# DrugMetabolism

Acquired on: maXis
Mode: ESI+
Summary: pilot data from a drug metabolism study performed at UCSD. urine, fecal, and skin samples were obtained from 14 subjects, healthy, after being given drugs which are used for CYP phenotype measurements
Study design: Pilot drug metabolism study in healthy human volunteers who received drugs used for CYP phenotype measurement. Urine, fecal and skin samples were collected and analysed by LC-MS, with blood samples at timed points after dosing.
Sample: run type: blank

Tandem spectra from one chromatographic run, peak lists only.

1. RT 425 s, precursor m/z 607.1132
87.040 63
99.077 29
101.092 26
108.083 89
115.072 54
117.089 100
118.090 18
137.103 55
157.121 50
159.138 17
166.126 29
175.133 79
195.142 17
233.176 71

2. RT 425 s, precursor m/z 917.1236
115.071 16
117.088 27
157.122 21
175.131 15
215.142 20
244.166 43
273.185 24
302.209 20
505.334 21
621.422 15
679.462 15
737.488 21
795.542 21
917.122 100

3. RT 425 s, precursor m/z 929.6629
115.076 32
117.091 29
175.131 33
186.123 24
233.176 54
302.211 40
389.261 28
563.379 35
621.420 46
737.507 75
795.546 33
796.542 24
928.161 79
929.673 100

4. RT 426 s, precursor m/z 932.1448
157.122 2
175.131 3
244.171 3
302.209 2
505.339 2
621.417 2
679.460 3
928.165 3
928.660 4
929.163 13
929.668 15
930.164 10
930.637 32
932.145 100

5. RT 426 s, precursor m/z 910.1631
99.075 30
101.091 29
108.083 26
115.071 30
117.087 89
137.104 43
157.119 34
166.125 32
175.130 86
204.152 46
233.175 100
262.195 59
291.216 74
349.253 27

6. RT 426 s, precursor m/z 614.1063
87.040 26
99.077 32
108.081 100
115.072 31
117.088 74
137.105 71
166.127 33
175.130 61
186.124 47
195.147 30
195.803 31
215.146 47
233.175 55
244.164 35

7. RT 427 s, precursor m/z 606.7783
87.038 31
99.078 10
108.081 51
115.073 18
117.088 100
118.090 8
135.102 12
137.105 21
157.119 18
166.126 32
175.131 63
176.136 10
195.145 9
233.176 42

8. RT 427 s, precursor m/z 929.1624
117.088 34
175.134 25
186.123 25
233.176 24
302.207 18
447.290 32
563.369 16
621.416 21
679.460 24
737.502 26
738.506 16
795.545 21
927.190 16
929.165 100

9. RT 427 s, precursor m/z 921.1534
117.088 91
175.132 77
186.122 82
215.145 58
233.173 59
244.165 88
273.187 100
302.207 61
331.229 57
563.378 53
621.421 45
679.459 51
917.119 87
917.623 63

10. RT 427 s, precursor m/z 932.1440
117.087 1
447.295 2
505.339 2
563.377 2
621.417 2
679.465 3
680.472 1
738.500 1
795.545 2
929.165 10
929.667 10
930.168 7
930.637 12
932.145 100

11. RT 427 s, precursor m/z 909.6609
99.077 29
101.092 32
108.081 28
115.071 28
117.087 81
137.104 46
157.120 24
166.126 31
175.131 100
204.152 39
233.174 91
262.196 54
291.217 46
349.259 26

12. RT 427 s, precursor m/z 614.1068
87.039 28
108.082 80
115.070 26
117.088 48
137.103 48
157.121 38
166.125 49
175.133 100
195.148 37
215.148 26
224.168 39
233.172 52
447.295 31
563.377 27

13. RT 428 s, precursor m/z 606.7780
87.040 27
99.077 36
108.082 89
115.072 35
117.088 100
137.104 80
157.117 16
166.126 43
175.131 64
176.133 18
195.148 12
204.150 20
233.174 48
349.258 12

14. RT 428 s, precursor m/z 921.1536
101.092 47
117.087 73
175.132 64
186.122 75
215.144 96
233.175 47
244.165 87
273.189 88
302.209 100
331.228 54
447.302 47
505.342 50
737.500 49
917.122 63

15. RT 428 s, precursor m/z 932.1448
186.119 1
215.147 2
244.163 2
331.227 2
505.335 1
621.416 2
679.462 2
737.499 2
795.540 2
853.585 2
929.163 11
929.665 9
930.167 6
932.144 100

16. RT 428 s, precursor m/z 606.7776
87.038 24
99.077 15
101.092 12
108.082 91
115.073 26
117.087 100
137.104 47
157.122 27
166.126 25
175.131 78
233.173 33
262.197 12
291.215 23
407.301 9

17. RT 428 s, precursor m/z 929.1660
157.118 15
175.131 23
186.121 19
273.186 16
302.205 20
389.253 15
447.295 15
505.334 15
563.374 19
621.418 17
679.461 17
737.500 23
795.544 15
929.166 100

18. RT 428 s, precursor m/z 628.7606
108.082 15
117.089 17
137.106 15
174.070 10
175.087 10
175.132 17
193.772 12
195.145 9
233.136 8
357.199 8
358.202 9
481.226 9
625.495 8
628.760 100

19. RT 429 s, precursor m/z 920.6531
117.087 71
157.121 55
175.130 67
186.123 100
215.145 94
244.166 93
273.188 97
302.207 80
331.230 50
389.258 53
447.299 48
621.417 57
679.462 53
795.539 49

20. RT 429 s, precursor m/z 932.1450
99.076 1
157.120 1
186.124 2
505.334 1
563.381 2
679.457 2
737.498 2
795.547 2
853.596 1
929.165 9
929.667 12
930.165 5
930.639 6
932.144 100

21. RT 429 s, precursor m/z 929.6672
117.087 26
186.120 18
215.144 20
244.162 25
273.188 22
447.297 17
505.334 24
563.375 26
621.425 24
679.454 21
680.470 14
737.504 27
795.549 21
929.669 100

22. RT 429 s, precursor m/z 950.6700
115.073 60
117.089 42
157.121 43
175.131 66
186.124 65
215.145 66
244.168 56
273.187 100
302.208 65
389.272 48
505.339 58
679.462 56
737.501 50
795.548 41

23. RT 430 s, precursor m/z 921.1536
101.092 48
117.087 78
175.132 68
186.122 84
215.145 62
233.174 65
244.165 79
273.187 100
302.208 83
331.228 55
563.378 48
621.419 44
679.461 47
737.504 54

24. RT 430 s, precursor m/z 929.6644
117.085 15
175.133 14
186.123 22
233.174 14
244.168 16
273.184 14
389.251 19
563.374 13
621.422 12
679.465 15
737.503 22
795.547 20
853.582 18
929.664 100

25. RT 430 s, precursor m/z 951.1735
117.088 66
175.131 76
215.143 75
233.176 65
244.165 85
273.187 100
291.216 43
302.209 52
331.230 51
447.293 62
505.343 69
563.381 52
621.420 73
737.503 65

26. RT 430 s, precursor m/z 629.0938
87.041 7
108.080 14
115.072 8
117.087 12
175.071 7
175.132 10
203.090 12
232.109 8
233.176 7
261.133 7
328.180 9
447.295 11
505.342 7
629.094 100

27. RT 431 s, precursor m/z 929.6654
117.086 11
175.131 15
186.122 11
505.333 10
563.378 15
621.419 16
679.458 18
737.504 16
795.542 9
853.583 11
920.642 9
926.698 8
927.197 8
929.668 100

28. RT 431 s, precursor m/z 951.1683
101.091 54
117.087 63
175.132 86
186.124 48
215.146 60
244.166 100
273.187 99
302.207 83
331.228 70
360.254 48
447.297 62
505.336 40
563.384 56
679.461 47

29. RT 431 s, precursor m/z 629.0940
117.088 8
175.131 11
193.771 5
195.104 5
213.119 4
228.816 5
232.114 6
261.134 5
328.184 5
389.248 6
416.245 6
505.355 4
621.413 6
629.094 100

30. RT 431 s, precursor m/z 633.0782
81.026 27
117.088 53
203.095 24
233.175 19
261.133 28
290.161 29
319.184 22
365.150 22
505.333 20
622.405 19
629.428 100
629.760 87
630.096 32
633.076 74
